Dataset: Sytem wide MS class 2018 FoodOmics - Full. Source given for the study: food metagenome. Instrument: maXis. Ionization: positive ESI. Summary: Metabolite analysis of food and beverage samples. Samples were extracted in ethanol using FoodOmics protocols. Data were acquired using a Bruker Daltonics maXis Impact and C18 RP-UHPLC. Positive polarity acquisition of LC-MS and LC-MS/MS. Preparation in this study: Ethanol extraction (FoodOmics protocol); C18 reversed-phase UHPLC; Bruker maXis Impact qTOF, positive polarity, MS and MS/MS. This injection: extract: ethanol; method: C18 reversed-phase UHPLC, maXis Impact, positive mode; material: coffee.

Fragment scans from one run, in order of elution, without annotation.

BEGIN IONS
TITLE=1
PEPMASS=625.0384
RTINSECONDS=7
622.0291 100
623.0318 18
540.0060 11
477.9891 4
558.0161 4
END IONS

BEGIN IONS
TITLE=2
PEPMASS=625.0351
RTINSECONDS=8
622.0293 100
623.0320 18
540.0062 10
477.9893 4
558.0172 3
END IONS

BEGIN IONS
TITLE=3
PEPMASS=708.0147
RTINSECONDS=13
206.8860 100
290.8473 51
122.9248 48
208.8832 13
292.8447 11
124.9230 6
280.8152 4
543.1277 4
282.8139 4
374.8077 4
268.9818 3
END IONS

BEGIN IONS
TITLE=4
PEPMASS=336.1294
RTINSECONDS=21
130.0500 100
84.0468 18
334.1306 14
334.1637 13
111.0452 11
143.0687 11
171.0659 8
148.0737 6
157.0506 6
131.0504 6
139.0372 6
180.1045 5
318.1491 5
153.0540 5
84.0813 5
290.1332 5
176.0723 5
178.0809 4
END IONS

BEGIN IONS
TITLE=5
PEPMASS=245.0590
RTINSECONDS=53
142.0318 100
114.0382 17
80.0502 14
108.0449 7
144.0280 6
143.0352 5
123.0488 4
243.0780 3
98.0044 3
END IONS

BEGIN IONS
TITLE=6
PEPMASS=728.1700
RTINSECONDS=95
377.0845 100
163.0382 26
378.0885 15
215.0517 10
164.0414 8
379.1051 6
374.0750 5
197.1320 4
END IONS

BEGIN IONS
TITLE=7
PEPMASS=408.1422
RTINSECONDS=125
241.0766 100
232.0723 90
217.0690 43
195.0884 37
166.0450 31
320.1057 30
204.0622 25
144.0367 15
223.0669 14
287.0662 13
194.0805 13
175.0500 12
269.0560 11
210.0776 10
153.0422 10
196.0489 8
235.0795 8
273.0491 8
END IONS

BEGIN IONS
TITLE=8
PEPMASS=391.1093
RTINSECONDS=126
195.0876 100
138.0664 17
196.0898 11
163.0393 7
END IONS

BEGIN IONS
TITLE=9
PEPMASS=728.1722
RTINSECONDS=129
377.0848 100
163.0394 21
378.0880 14
195.0867 11
215.0524 4
359.0757 3
END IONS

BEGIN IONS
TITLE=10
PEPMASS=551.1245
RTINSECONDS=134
195.0879 100
163.0389 57
196.0892 10
164.0436 7
135.0432 4
138.0665 3
411.0602 3
END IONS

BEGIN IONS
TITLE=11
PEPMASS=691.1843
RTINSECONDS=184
283.0597 100
325.0700 53
163.0392 29
284.0639 19
457.1211 17
233.0426 16
255.0667 15
137.0226 13
295.0627 11
269.0843 10
297.0759 9
343.0778 8
164.0423 8
389.1001 7
301.0673 7
499.1202 7
337.0917 7
688.2618 6
END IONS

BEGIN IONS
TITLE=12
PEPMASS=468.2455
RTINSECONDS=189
163.0392 100
115.0863 39
209.0904 26
197.1284 22
466.1865 13
181.0960 12
135.0446 11
145.0259 9
103.0572 8
225.1224 8
70.0664 7
465.2149 6
259.0923 6
102.0535 5
193.0603 5
244.1198 5
274.1090 5
177.0492 5
END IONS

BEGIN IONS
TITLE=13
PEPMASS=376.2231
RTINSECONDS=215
233.1640 100
376.2222 40
279.1734 16
234.1689 16
235.1454 10
148.0743 8
374.2043 8
120.0817 7
374.1620 6
121.0878 6
137.0607 6
239.1000 5
356.1450 5
348.2273 4
163.0389 4
165.1026 4
178.0843 4
230.1214 4
END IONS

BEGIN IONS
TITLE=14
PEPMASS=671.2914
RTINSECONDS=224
329.1748 100
293.1511 27
330.1806 26
163.0406 15
147.0409 15
311.1616 15
669.2853 14
668.2348 10
669.2513 10
668.3488 10
347.1876 9
668.3130 8
195.0854 7
269.1393 7
285.1843 6
81.0340 6
213.0918 5
255.1323 5
END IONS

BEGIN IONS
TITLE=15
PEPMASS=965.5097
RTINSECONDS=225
285.1850 100
303.1960 47
286.1886 22
304.1998 10
239.1788 9
229.1231 5
163.0600 5
145.0500 4
257.1557 3
END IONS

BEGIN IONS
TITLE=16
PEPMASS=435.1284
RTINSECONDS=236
81.0346 100
243.0667 21
245.0804 20
120.0824 14
215.0686 14
163.0376 13
432.2104 12
197.0578 12
177.0543 11
203.0733 10
193.0489 10
147.0419 9
136.0805 9
255.0977 9
96.0455 9
72.0826 9
175.0395 9
433.1650 8
END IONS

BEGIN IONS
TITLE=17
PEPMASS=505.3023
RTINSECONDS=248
505.3021 100
152.1080 43
180.1012 34
155.0808 15
161.0612 14
406.2358 13
209.1288 11
141.0660 8
163.0396 7
153.1100 7
285.1902 6
183.1484 6
503.1866 6
503.2197 6
240.1700 5
70.0664 5
211.1450 5
181.1331 5
END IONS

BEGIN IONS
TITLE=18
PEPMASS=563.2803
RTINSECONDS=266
197.1283 100
183.1131 54
225.1234 44
339.1678 24
452.2535 24
563.2842 23
86.0982 19
407.2332 19
136.0758 18
198.1336 17
211.1086 16
228.1339 15
561.2125 14
163.0387 13
155.1175 11
296.1945 11
561.2634 11
561.2975 10
END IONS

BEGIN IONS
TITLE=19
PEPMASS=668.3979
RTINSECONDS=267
425.2028 100
397.2090 75
538.2875 39
312.1188 36
86.0973 32
426.2060 19
539.2891 13
398.2120 12
199.1806 8
163.0390 6
284.1240 6
510.2966 6
427.2057 4
313.1217 4
666.2955 4
399.2102 4
540.2917 4
666.2562 4
END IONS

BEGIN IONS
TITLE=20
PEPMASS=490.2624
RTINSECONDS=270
490.2641 100
329.1754 53
147.0439 39
311.1657 23
307.1720 14
330.1771 13
392.2142 7
293.1562 7
149.0591 7
488.2079 7
194.0891 6
195.0866 5
86.0960 4
137.0611 4
308.1717 4
488.2536 3
289.1530 3
163.0383 3
END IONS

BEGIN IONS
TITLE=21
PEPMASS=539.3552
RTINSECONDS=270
86.0974 100
296.1601 43
409.2451 42
381.2502 33
268.1653 21
199.1809 16
382.2523 10
155.0813 10
183.0758 9
297.1641 9
410.2472 8
227.1744 5
87.1003 5
131.1183 4
269.1699 3
END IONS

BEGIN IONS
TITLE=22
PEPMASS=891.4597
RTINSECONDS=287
407.1933 100
227.1031 73
372.1924 31
390.1640 25
408.1967 25
485.2757 21
120.0811 17
362.1683 15
711.3659 11
457.2791 11
199.1084 10
889.5363 10
340.1869 8
486.2802 8
889.3911 7
228.1053 7
344.1967 7
889.3488 6
END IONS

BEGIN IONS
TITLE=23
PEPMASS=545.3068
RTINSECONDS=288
207.1126 100
226.1184 44
151.1229 23
339.2027 18
208.1135 9
227.1221 6
292.2030 5
211.1431 5
543.2680 5
295.1667 4
340.2046 4
183.1492 4
543.1637 3
207.0737 3
233.1264 3
END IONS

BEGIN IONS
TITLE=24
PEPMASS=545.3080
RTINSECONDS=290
207.1129 100
226.1182 44
151.1245 21
339.2003 17
208.1141 13
487.2326 8
292.1967 5
543.2434 5
227.1210 5
120.0807 5
86.0974 4
543.3050 3
255.1151 3
END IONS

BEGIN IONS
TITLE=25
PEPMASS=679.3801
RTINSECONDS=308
679.3799 100
677.3572 8
677.2628 7
677.2077 6
676.3777 6
676.2824 6
163.0380 6
194.0846 5
END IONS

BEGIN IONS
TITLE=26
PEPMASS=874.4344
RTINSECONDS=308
390.1663 100
391.1728 25
372.1919 22
326.2456 19
320.1608 15
439.3262 14
120.0808 14
552.4049 11
86.0983 10
372.1550 9
440.3341 8
213.1608 8
344.1631 7
340.2594 7
872.4110 7
538.2189 6
871.3683 5
373.1980 5
END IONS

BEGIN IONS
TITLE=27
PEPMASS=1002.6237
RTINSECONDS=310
1002.6228 100
293.1864 5
163.0435 3
180.1034 3
120.0803 2
1000.3798 2
392.2508 2
475.2997 2
152.1062 2
393.2554 2
493.3055 2
377.1174 2
872.5312 2
END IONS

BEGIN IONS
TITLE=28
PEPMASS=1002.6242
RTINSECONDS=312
1002.6211 100
760.4637 6
873.5543 4
489.3093 4
390.2497 3
310.2131 3
572.3489 3
163.0391 3
671.4210 2
590.3593 2
588.3417 2
689.4359 2
999.4365 2
761.4514 2
493.3029 2
1000.4353 2
999.5013 2
1000.3352 2
END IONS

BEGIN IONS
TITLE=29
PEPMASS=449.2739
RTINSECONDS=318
449.2744 100
221.1276 74
165.1362 11
222.1336 7
207.1093 6
120.0831 5
END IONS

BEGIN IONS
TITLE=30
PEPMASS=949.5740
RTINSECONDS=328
949.5782 100
947.4847 8
519.3607 8
263.1779 7
630.4186 6
152.1042 6
631.4227 5
947.3550 5
632.4274 5
END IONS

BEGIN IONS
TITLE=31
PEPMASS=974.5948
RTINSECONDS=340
974.5880 100
861.5034 3
971.4261 3
END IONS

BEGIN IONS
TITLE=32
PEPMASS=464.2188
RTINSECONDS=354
187.0865 100
464.2182 26
255.1484 18
188.0907 17
136.0742 10
462.3627 9
118.0685 9
362.2655 7
221.1359 6
283.1422 5
END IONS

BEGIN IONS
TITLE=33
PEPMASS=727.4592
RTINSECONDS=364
412.2449 100
394.2342 73
483.2822 72
313.1769 60
484.2848 28
413.2476 26
295.1659 25
395.2363 20
185.1282 11
384.2504 10
157.1348 10
596.3655 10
314.1788 10
72.0820 9
245.1874 7
366.2402 5
597.3743 5
296.1660 4
END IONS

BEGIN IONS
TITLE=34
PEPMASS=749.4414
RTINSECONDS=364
749.4427 100
636.3574 16
637.3519 6
590.3507 4
523.2701 3
479.2494 2
705.4321 2
235.1447 2
524.2764 2
END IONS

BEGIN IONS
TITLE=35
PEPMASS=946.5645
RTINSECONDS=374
946.5649 100
393.2495 41
633.3995 14
634.4039 13
534.3284 12
352.2250 11
492.3163 10
END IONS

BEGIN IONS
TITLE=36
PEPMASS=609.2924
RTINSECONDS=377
195.0879 100
119.0857 50
135.0814 24
196.0891 9
437.1963 6
138.0649 6
415.2112 4
120.0887 4
281.1392 4
107.0866 4
194.1178 3
END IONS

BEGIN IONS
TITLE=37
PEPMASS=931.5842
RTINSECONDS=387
931.5851 100
END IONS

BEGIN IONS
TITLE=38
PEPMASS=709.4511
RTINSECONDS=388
394.2338 100
295.1657 59
465.2682 42
395.2349 22
183.1113 15
466.2754 13
366.2380 10
296.1682 8
578.3578 7
72.0831 5
END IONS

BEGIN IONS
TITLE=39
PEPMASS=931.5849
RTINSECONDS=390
931.5834 100
377.1801 15
438.2971 13
325.2134 11
378.1862 5
439.2983 4
818.5057 3
END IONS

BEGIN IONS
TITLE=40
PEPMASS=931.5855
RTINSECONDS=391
931.5859 100
377.1858 15
438.2958 12
325.2142 6
378.1885 5
439.3004 4
818.5134 3
86.0977 3
551.3782 3
326.2135 3
297.2145 3
END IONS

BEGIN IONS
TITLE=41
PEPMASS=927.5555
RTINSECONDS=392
377.1843 100
438.2967 73
325.2151 72
551.3827 57
378.1881 35
326.2144 33
155.0823 31
297.2206 24
477.3052 24
927.5559 23
665.4171 22
END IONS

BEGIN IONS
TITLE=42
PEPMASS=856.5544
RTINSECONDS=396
311.2332 100
424.3187 81
320.1601 44
425.3203 24
312.2375 23
537.3990 21
227.1757 13
198.1519 11
86.0972 11
538.4048 11
321.1662 10
396.3204 7
426.3261 5
433.2520 4
313.2376 4
END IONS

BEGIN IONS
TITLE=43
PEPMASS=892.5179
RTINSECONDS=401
892.5146 100
745.4453 10
746.4459 6
295.2038 3
182.1152 3
477.3058 3
END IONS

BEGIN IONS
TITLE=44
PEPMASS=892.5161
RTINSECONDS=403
892.5129 100
745.4490 11
182.1178 11
END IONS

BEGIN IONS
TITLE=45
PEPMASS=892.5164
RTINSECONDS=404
892.5137 100
745.4466 9
746.4505 2
295.2002 2
END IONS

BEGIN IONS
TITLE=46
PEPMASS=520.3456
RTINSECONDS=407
184.0742 100
520.3431 21
104.1073 13
END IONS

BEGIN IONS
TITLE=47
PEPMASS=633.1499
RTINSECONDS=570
633.1497 100
357.0718 4
END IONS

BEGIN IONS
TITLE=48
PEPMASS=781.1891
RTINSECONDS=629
781.1892 100
295.8955 5
END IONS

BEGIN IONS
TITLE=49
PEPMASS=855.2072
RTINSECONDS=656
855.2097 100
295.8945 5
END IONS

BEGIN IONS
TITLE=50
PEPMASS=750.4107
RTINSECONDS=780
709.3818 100
710.3831 50
711.3826 48
712.3890 19
317.8776 10
295.8896 6
713.3933 3
695.3679 3
END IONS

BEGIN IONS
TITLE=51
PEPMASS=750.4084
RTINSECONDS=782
709.3813 100
711.3768 47
710.3821 38
712.3834 21
295.8961 6
195.9715 5
317.8807 4
237.9826 4
750.4094 4
END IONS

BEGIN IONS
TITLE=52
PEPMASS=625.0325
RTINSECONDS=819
622.0292 100
623.0316 19
540.0064 12
477.9906 5
558.0175 4
END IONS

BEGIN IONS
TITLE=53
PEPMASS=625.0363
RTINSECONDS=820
622.0292 100
623.0319 18
540.0063 12
477.9905 4
558.0165 4
END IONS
